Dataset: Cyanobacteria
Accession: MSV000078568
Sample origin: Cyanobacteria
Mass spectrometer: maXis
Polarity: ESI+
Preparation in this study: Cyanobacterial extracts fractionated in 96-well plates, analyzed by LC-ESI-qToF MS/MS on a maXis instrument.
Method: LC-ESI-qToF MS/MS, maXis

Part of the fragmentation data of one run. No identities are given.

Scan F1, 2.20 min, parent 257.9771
strong (>30%): 134.9551 178.9445 196.9545
medium (5-30%): 95.0869 101.9546 147.1181 178.9768 179.9634 188.0786 189.1596 217.0025 231.1674 236.9820 239.1667

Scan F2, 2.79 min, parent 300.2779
strong (>30%): 300.2768
medium (5-30%): 113.0574 140.1436 162.9706 257.2442 298.1668
weak (<5%): 140.0760 161.0612 170.0774 171.0131 219.1080 221.0807 235.0419 291.1055

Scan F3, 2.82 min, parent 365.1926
strong (>30%): 365.1928
medium (5-30%): 99.0259 164.0681 178.0489 248.9293 251.1184 253.2435 266.0547 267.1961 289.1443 301.1469 362.1933 363.1785 363.2203

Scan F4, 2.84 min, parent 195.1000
strong (>30%): 195.0985
medium (5-30%): 69.9919 103.0630 107.0868 110.9762 111.1189 113.9692 119.0540 153.0872 154.9694 156.0407 158.0391 176.0494 179.1047

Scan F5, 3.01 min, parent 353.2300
strong (>30%): 353.2289
medium (5-30%): 351.2139
weak (<5%): 100.1381 136.0537 152.0743 215.1468 239.1197 273.1514 306.2176 309.1116 318.9337 328.0436 335.2162 351.1131

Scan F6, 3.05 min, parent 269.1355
strong (>30%): 269.1361
medium (5-30%): 95.0830 107.0221 109.0983 120.9047 121.1011 141.1279 207.1357 228.0641 233.1872 235.1319 249.1458 251.1976 267.1621

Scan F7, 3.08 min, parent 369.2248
strong (>30%): 239.1645 281.1350 323.1763 367.2034 369.2258
medium (5-30%): 181.1107 194.1282 195.0968 207.1031 243.9021 251.1544 269.2131 317.2098 333.2104

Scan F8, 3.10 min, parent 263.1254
strong (>30%): 263.1242
medium (5-30%): 115.0740 147.1004 261.1316
weak (<5%): 101.0578 109.0994 129.0879 130.0939 165.0921 177.0871 177.1312 200.0748 225.0656 261.0767

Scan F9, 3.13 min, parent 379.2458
strong (>30%): 377.2268 379.2434
medium (5-30%): 81.0057 175.0788 189.8816 209.0982 227.1992 229.1594 236.0680 261.2220 277.2137 299.9631 323.1734 341.1795

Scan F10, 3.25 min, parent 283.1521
strong (>30%): 283.1516
medium (5-30%): 203.1039
weak (<5%): 101.0033 109.0994 119.0853 139.1143 155.0698 204.1095 205.1350 207.0966 221.1143 249.1804 267.1965 281.1339

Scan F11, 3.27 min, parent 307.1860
strong (>30%): 291.1938 305.1634 307.1859
medium (5-30%): 135.1175 153.0873 155.1048 179.1048 208.1010 233.1510 247.1271 263.2347 271.1662 273.1888 289.1787

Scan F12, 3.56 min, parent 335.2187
strong (>30%): 333.2031 335.2182
medium (5-30%): 121.1019 123.0392 151.0746 177.0915 186.9234 204.1378 208.9546 213.1578 218.0125 257.2054 319.2230 333.2552

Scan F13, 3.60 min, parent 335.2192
strong (>30%): 333.2041 335.2188
medium (5-30%): 233.1599 247.1321 263.1796 289.1756 318.2111
weak (<5%): 131.0854 159.1195 248.1793 251.1957 315.1947 317.2115 319.1872

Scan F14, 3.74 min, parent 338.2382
strong (>30%): 336.2208 338.2356
medium (5-30%): 99.0835 106.0752 157.1002 184.7908 189.1587 257.9818 258.2770 277.2966 291.1943 301.2161 304.1908 336.1720

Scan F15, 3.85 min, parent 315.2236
strong (>30%): 239.1610 277.2165 295.2272
medium (5-30%): 101.0585 145.1016 181.1243 234.9446 235.1625 240.1638 278.2167 296.2299 298.2315 313.1772 315.2216

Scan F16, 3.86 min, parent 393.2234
strong (>30%): 179.0661 235.1306 289.1775 347.1808 393.2207
medium (5-30%): 151.0353 193.0807 236.1350 261.1456 284.6861 287.1616 290.1792 348.1825 375.2142

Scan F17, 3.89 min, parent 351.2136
strong (>30%): 349.1951 351.2143
medium (5-30%): 207.1334 235.1287 236.1325 249.1429 251.2043 261.1073 291.1566 305.1687 316.1992 317.2104 333.1732 349.2314

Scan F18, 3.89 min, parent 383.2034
strong (>30%): 383.2011
medium (5-30%): 96.0189 107.0840 183.0664 201.0387 233.0294 255.1189 265.1412 267.1076 270.8712 281.1441 283.1198 324.9545 381.2020

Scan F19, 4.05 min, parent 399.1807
strong (>30%): 399.1812
medium (5-30%): 65.0906 123.0171 123.0347 163.9866 229.0753 301.2130 313.1715 320.7668 338.3354 363.0044 382.2197 397.1645 397.1967

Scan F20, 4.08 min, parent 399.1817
strong (>30%): 397.1974 399.1815
medium (5-30%): 129.0562 137.0630 155.9893 177.0120 217.1522 301.2183 319.2267 340.1499 341.2066 383.1501 396.2390 397.2480

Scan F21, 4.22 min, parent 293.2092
strong (>30%): 291.1929 293.2104
medium (5-30%): 155.0685 160.1319 207.0983 208.1010 233.1631 251.1985 273.2214 275.1982 277.0842 277.1207 277.1818 291.2232

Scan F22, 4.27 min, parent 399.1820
strong (>30%): 397.2199 399.1804
medium (5-30%): 167.0387 211.9775 251.0187 255.1093 279.1502 301.2130 307.1481 319.2179 321.1625 335.2195 340.2050 384.1989

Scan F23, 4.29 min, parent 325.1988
strong (>30%): 325.2004
medium (5-30%): 119.0822 127.0363 128.1039 167.0053 167.0902 169.0330 179.0675 199.1749 200.9597 203.1466 291.1591 293.2061 307.2215

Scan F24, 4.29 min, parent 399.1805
strong (>30%): 301.2128 397.2161 399.1816
medium (5-30%): 174.1349 181.1000 195.0995 279.1546 302.2170 309.1797 317.2151 319.2234 323.1453 325.1900 397.1198

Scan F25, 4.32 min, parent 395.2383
strong (>30%): 195.0979 259.9448 262.1604 265.1141 291.1104 293.1350 309.1711 325.1934 354.1966 359.1885 392.2142 393.2148 393.2652 395.2399

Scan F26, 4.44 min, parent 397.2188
strong (>30%): 397.2188
medium (5-30%): 195.0951 201.1403 217.0848 243.9460 265.1437 265.2048 291.1610 293.1439 301.2100 306.1509 309.1691 327.1810 349.1829

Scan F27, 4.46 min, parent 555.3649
strong (>30%): 289.1771
medium (5-30%): 290.1794 293.2117 307.1888 555.3647
weak (<5%): 135.0804 205.1315 291.1463 291.1875 417.0613 441.8385 494.1126 510.4779 520.5095

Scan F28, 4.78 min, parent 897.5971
strong (>30%): 211.0618 229.0736 307.1566 325.1684 383.1773 479.2664 611.3820 612.3824
medium (5-30%): 181.0518 212.0674 225.0818 239.0926 308.1579 326.1699

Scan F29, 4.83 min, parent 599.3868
strong (>30%): 291.1917 309.2030 310.2071 313.1736
medium (5-30%): 149.0915 150.0947 207.0994 208.1041 292.1979 311.2050 314.1774 331.1889 333.2034 334.2135

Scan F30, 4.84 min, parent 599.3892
strong (>30%): 291.1904 309.2024 310.2062 313.1736
medium (5-30%): 149.0913 150.0938 207.0997 208.1017 292.1950 311.2068 314.1789 315.1867 333.2030 477.2530

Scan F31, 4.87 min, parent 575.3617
strong (>30%): 291.1932
medium (5-30%): 207.0967 292.1955 309.2030
weak (<5%): 307.1627 310.2076

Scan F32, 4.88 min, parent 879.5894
strong (>30%): 307.1574 313.1729 325.1683 479.2682 593.3682
medium (5-30%): 165.0742 308.1642 309.1650 326.1722 343.1783 344.1768 575.3619 594.3734 595.3802

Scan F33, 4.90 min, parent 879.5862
strong (>30%): 307.1580 308.1624 313.1747 325.1666 479.2694 593.3694
medium (5-30%): 326.1747 343.1768 480.2720 575.3526 576.3669 594.3729 595.3699 599.3821

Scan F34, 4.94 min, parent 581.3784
strong (>30%): 291.1915 292.1957 309.2018
medium (5-30%): 207.0983 275.2047 293.2054 310.2092 311.1307 313.1683 315.1903 316.1940 335.2676 561.3531 581.3864

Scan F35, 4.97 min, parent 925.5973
strong (>30%): 639.3803 922.0093
medium (5-30%): 211.0623 217.0744 223.0621 229.0766 230.0776 307.1576 313.1729 332.1726 355.1777 357.1458 641.3906 923.0032

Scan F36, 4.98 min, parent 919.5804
strong (>30%): 211.0630 251.1009 307.1612 308.1632 331.1604 347.1519 349.1678 383.1666 405.1595 423.2063 501.2454 633.3621 635.3765 639.3703

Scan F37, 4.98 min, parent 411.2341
strong (>30%): 411.2344
medium (5-30%): 133.0708 211.0625 229.0773 247.0843 279.1522 307.1597 313.1723 317.2072 333.2057 334.1966 341.1939 343.1801 371.1711

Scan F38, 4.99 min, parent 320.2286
strong (>30%): 123.1164 204.1434 215.1741 233.1174 237.1795 240.1620 240.9852 244.1791 246.1923 301.2159 304.2390 309.1640 318.1663 320.2257

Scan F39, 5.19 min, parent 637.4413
strong (>30%): 341.2073
medium (5-30%): 149.0609 196.0166 219.0985 240.0946 318.9662 321.1750 333.1684 342.2079 345.1314 345.2231 351.1548 470.1968 601.4344

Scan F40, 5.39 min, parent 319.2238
strong (>30%): 317.2080 319.2234
medium (5-30%): 119.0824 133.0584 169.1239 187.1141 193.1195 194.1208 234.1538 251.1768 273.1365 275.2589 294.1360 301.2153

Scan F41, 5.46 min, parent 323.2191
strong (>30%): 135.0763 163.1077 323.2192
medium (5-30%): 194.1266 203.1422 207.1005 209.1145 221.1330 223.1285 235.1316 279.2288 280.2310 305.2033 321.1774

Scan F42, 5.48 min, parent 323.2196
strong (>30%): 135.0777 323.2189
medium (5-30%): 134.0701 163.1082 166.0914 193.1227 194.1272 207.0950 209.1107 221.1173 223.1330 235.1292 305.2070 321.1701

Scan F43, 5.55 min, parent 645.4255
strong (>30%): 335.2166 349.1988 350.1992
medium (5-30%): 206.1190 221.1594 248.1803 317.2079 327.1901 333.1755 345.1999 346.2021 404.1523 410.0030 535.2242

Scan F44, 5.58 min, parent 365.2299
strong (>30%): 289.1770 290.1758 365.2296
medium (5-30%): 167.0722 167.1031 216.0598 235.1275 236.1418 248.1692 248.2171 295.1841 317.2065 318.2134 335.2168

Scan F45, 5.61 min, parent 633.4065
strong (>30%): 317.2072 318.2114 335.2179 339.1907
medium (5-30%): 206.1261 273.0903 289.1798 319.2166 323.2194 324.2172 333.1764 334.1789 336.2223 349.1936

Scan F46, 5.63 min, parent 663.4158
strong (>30%): 293.1403 311.1496 333.1734 334.1748 349.1994 351.1839 369.1985
medium (5-30%): 249.1141 294.1420 317.2072 318.2135 352.1862 365.2297 367.1722

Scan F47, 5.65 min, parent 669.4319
strong (>30%): 357.2003
medium (5-30%): 270.1532 299.1608 311.1578 312.1575 335.2191 339.1886 358.2028 359.2133
weak (<5%): 215.1030 269.1528 271.1601 359.1582 361.2341

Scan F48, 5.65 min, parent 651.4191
strong (>30%): 335.2178 336.2217
medium (5-30%): 248.1724 249.1744 289.1753 290.1777 337.2251 339.1891 339.2498 340.1917
weak (<5%): 291.1827 317.2061 341.2020 357.1974

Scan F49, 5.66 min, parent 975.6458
strong (>30%): 293.1418 333.1724 351.1832 663.4114 664.4167
medium (5-30%): 294.1462 311.1514 312.1552 315.1637 334.1767 352.1889 357.2010 369.1948 665.4132

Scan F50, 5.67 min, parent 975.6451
strong (>30%): 293.1425 333.1730 351.1834 663.4152 664.4148
medium (5-30%): 294.1435 311.1529 334.1772 349.1682 352.1880 357.2016 369.1929 665.4210 669.4302

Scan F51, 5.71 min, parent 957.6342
strong (>30%): 333.1754 339.1926 351.1834 645.4037 646.4091
medium (5-30%): 296.1730 311.1601 334.1761 369.1962 587.3531 627.3937 628.3906 651.4225 655.3941

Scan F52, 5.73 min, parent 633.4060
strong (>30%): 207.0965 317.2092 318.2128 323.2167 335.2191
medium (5-30%): 229.0790 321.1785 324.2201 333.1735 336.2189 339.1871 351.1871 358.2050 615.3957

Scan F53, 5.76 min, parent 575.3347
strong (>30%): 299.1598 300.1652
medium (5-30%): 253.1898 282.1162 295.2265 299.2499 301.1648 305.2402 317.1759 321.1806 351.1842 357.0756 479.3572 555.2863

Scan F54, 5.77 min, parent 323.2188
strong (>30%): 207.0985 321.2389 323.2176
medium (5-30%): 177.1260 194.1179 208.1003 237.2257 239.9125 247.1960 264.2400 273.1889 289.2308 304.2323 321.1643

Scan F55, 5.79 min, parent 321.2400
strong (>30%): 321.2390
medium (5-30%): 207.0981 301.2201 303.2313 319.1082 319.2226
weak (<5%): 91.0568 169.1211 177.0942 181.1028 235.0756 277.1799 292.9899 303.6910

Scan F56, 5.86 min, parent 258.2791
strong (>30%): 256.3014 258.2793
medium (5-30%): 109.0974 125.0052 128.9410 136.0491 170.0827 189.1778 196.9566 206.0504 234.1184 237.2196 245.1288 256.2665

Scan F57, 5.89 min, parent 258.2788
strong (>30%): 256.2976 258.2777
medium (5-30%): 95.0850 133.1030 164.1548 165.0128 183.0739 189.0901 217.1376 217.8655 219.0893 229.0964 230.1188 256.2605

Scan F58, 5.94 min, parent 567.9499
strong (>30%): 567.9494
medium (5-30%): 180.0839 205.1089 212.0482 249.0208 351.1398 411.4757 494.0097 495.9994 529.9749 531.9770 533.3295 533.9725 565.9532

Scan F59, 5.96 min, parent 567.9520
strong (>30%): 565.9510 567.9495
medium (5-30%): 112.0205 133.0091 383.3417 493.9891 495.9974 497.9952 529.9800 531.9803 532.9750 533.9702 534.9670 566.2919

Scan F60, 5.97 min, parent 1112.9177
strong (>30%): 531.9692 565.9493 567.9507 569.9460
medium (5-30%): 286.0838 493.9983 495.0028 495.9970 529.9782 533.9689 568.9547 570.9622 571.9413 572.9557

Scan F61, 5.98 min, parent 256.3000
strong (>30%): 256.2984
medium (5-30%): 173.1297 207.1787
weak (<5%): 103.0752 109.1006 111.1168 124.0812 135.1156 163.1467 181.0197 189.1575 201.9824 215.9661 237.2410

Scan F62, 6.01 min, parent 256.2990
strong (>30%): 256.2988
medium (5-30%): 150.9328 153.1242 157.1101 178.1712 181.0653 185.1318 197.9130 207.1690 213.1366 234.9505 237.0725 238.2323 239.1584

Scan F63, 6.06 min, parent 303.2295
strong (>30%): 303.2276
medium (5-30%): 107.0820 121.1020 131.0856 145.1096 201.1235 203.1808 211.0920 243.1758 247.0333 247.2336 280.9208 283.1066 301.1382

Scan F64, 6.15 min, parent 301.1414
strong (>30%): 301.1396
medium (5-30%): 91.0533 119.0822 131.0878 155.0908 163.1136 165.1585 183.1116 205.1257 231.1252 239.0900 245.0819 245.1505 258.2771

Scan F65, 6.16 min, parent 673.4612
strong (>30%): 359.2152 361.2364
medium (5-30%): 74.9195 159.0393 165.0895 173.0564 191.0675 235.1304 239.0930 245.1110 337.2350 341.2051 360.2190 362.2390

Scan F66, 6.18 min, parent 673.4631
strong (>30%): 359.2141 360.2183 361.2333
medium (5-30%): 216.1084 235.1282 245.1110 257.1130 258.1093 337.2328 341.2044 342.2046 357.1989 362.2381 661.4607

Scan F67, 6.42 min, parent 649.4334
strong (>30%): 207.0982 337.2339
medium (5-30%): 208.1019 211.0639 335.1891 336.1983 338.2368 351.1579 353.2006
weak (<5%): 224.1041 354.2052 371.2093 507.3663 649.4417

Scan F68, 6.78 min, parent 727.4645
strong (>30%): 727.4581
medium (5-30%): 129.9942 195.0787 268.1401 294.9387 315.1848 335.1257 422.2562 457.8753 463.8055 464.8692 533.3111 585.2460 660.8115

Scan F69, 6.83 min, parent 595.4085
strong (>30%): 309.2036
medium (5-30%): 310.2070 311.2074 311.2559
weak (<5%): 299.1853 349.3481

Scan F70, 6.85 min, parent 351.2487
strong (>30%): 309.2043 349.1766
medium (5-30%): 153.1638 177.1819 212.8598 218.1363 234.1187 235.1277 292.2685 299.3060 307.2744 310.2059 333.2339 351.2518

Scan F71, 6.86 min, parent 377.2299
strong (>30%): 309.2016 377.2290
weak (<5%): 128.9547 165.0488 194.2179 195.1260 211.0979 219.0867 224.0578 227.2059 310.2073 311.2112 375.1791 375.2446

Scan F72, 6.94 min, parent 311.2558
strong (>30%): 309.2028 311.2562
weak (<5%): 109.8658 143.0122 169.0538 201.1649 245.1102 252.0669 254.2900 270.1284 293.2459 294.7129 309.1260 309.3358

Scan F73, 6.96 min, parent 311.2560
strong (>30%): 311.2551
medium (5-30%): 309.2026
weak (<5%): 143.0289 158.9607 180.1480 183.1361 187.0569 194.8980 221.1510 263.2382 291.2077 293.2403 307.3579 308.3322

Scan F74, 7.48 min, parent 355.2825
strong (>30%): 353.2158 355.2820
medium (5-30%): 165.0924 169.0619 202.0564 267.1579 268.1762 294.2216 295.2226 298.3153 337.1951 338.3363 353.1757 353.2630

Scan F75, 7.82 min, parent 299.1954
strong (>30%): 299.1960
medium (5-30%): 220.2169 238.2310 297.1872
weak (<5%): 94.0750 125.0946 125.1325 126.1297 133.0909 142.9555 211.0811 220.1195 248.2524 279.2304

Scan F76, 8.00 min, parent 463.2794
strong (>30%): 108.0772 219.1460 235.1709 251.1993 256.9604 375.0911 377.1523 403.3097 440.9534 461.1484 461.2467 461.2993

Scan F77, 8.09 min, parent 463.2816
strong (>30%): 166.0912 176.1105 242.2831 259.2238 288.9401 297.0720 327.9289 328.1849 341.1535 384.1918 460.1951 460.3275 461.2914 461.3799

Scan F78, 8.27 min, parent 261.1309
strong (>30%): 261.1305
medium (5-30%): 80.0808 129.0883 133.9798 137.1078 179.1377 180.9480 203.1813 214.1339 218.1102 218.9752 245.2274 258.2786 259.0854

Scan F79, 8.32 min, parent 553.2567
strong (>30%): 551.3536 553.2573
medium (5-30%): 129.0498 199.0856 219.0487 319.2120 323.8406 395.1534 419.1893 474.4624 493.3224 503.9933 528.9956 550.4349

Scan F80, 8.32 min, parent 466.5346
strong (>30%): 466.5327
medium (5-30%): 121.0278 159.1100 169.1474 214.2532 267.1409 285.8465 339.2340 424.2550 427.2035 427.3876 463.2736 463.3094 463.7824

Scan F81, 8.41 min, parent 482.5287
strong (>30%): 482.5272
medium (5-30%): 107.0470 111.0834 197.0825 197.9216 254.2801 368.9140 377.1245 411.2335 427.3756 431.6944 479.2325 479.7698 480.5548

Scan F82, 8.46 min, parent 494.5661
strong (>30%): 494.5652
medium (5-30%): 161.0892 226.9544 288.9258 327.9397 349.9549 361.2363 362.9301 415.1903 424.8983 432.8365 447.2187 463.2742 492.5534

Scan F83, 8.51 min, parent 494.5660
strong (>30%): 494.5618
medium (5-30%): 184.8882 201.0868 226.9516 287.0888 288.9230 377.0353 407.2471 450.3766 455.3160 464.9803 469.3896 492.2937 492.5485

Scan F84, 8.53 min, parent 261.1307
strong (>30%): 261.1306
medium (5-30%): 111.1127 177.0811 183.1657 258.2742 259.0783 259.1282 259.1525 259.2791
weak (<5%): 74.8851

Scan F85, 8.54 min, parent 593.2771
strong (>30%): 533.2526 593.2739
medium (5-30%): 256.9726 394.3855 424.3813 431.1841 456.8408 460.2210 461.2262 462.2250 487.2469 505.2665 525.2883 566.3012

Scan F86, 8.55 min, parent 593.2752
strong (>30%): 593.2744
medium (5-30%): 505.2242 533.2516
weak (<5%): 401.1733 431.1875 434.2526 446.2068 447.2102 462.2229 492.2381 493.2543 519.2333 534.2559 574.4006

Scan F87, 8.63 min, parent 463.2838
strong (>30%): 151.0724 156.0742 246.1053 271.1141 283.2643 313.0436 359.2003 388.1263 396.9035 449.4818 452.2921 454.8311 460.3744 461.3571

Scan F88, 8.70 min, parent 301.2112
strong (>30%): 301.2108
medium (5-30%): 122.1030 135.1165 149.1316 173.1481 241.2434 244.8831 252.8896 257.2464 258.2524 259.1375 259.2505 263.1320 283.1854

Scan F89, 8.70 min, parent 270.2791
strong (>30%): 270.2787
medium (5-30%): 111.1191
weak (<5%): 50.9939 109.0955 133.0964 158.1524 158.9669 201.0392 224.0878 235.2104 268.1860

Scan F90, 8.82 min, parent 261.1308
strong (>30%): 261.1281
medium (5-30%): 85.9977 108.0894 132.9815 160.1180 208.0955 232.2009 236.1634 245.0386 259.0790 259.1161 259.2205 259.2855

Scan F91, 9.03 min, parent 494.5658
strong (>30%): 494.5654
medium (5-30%): 173.0862 242.2861 270.3053 282.3105 316.0193 362.9216 367.0357 424.3487 491.3566 492.2900 492.5492
weak (<5%): 286.3073 492.7958
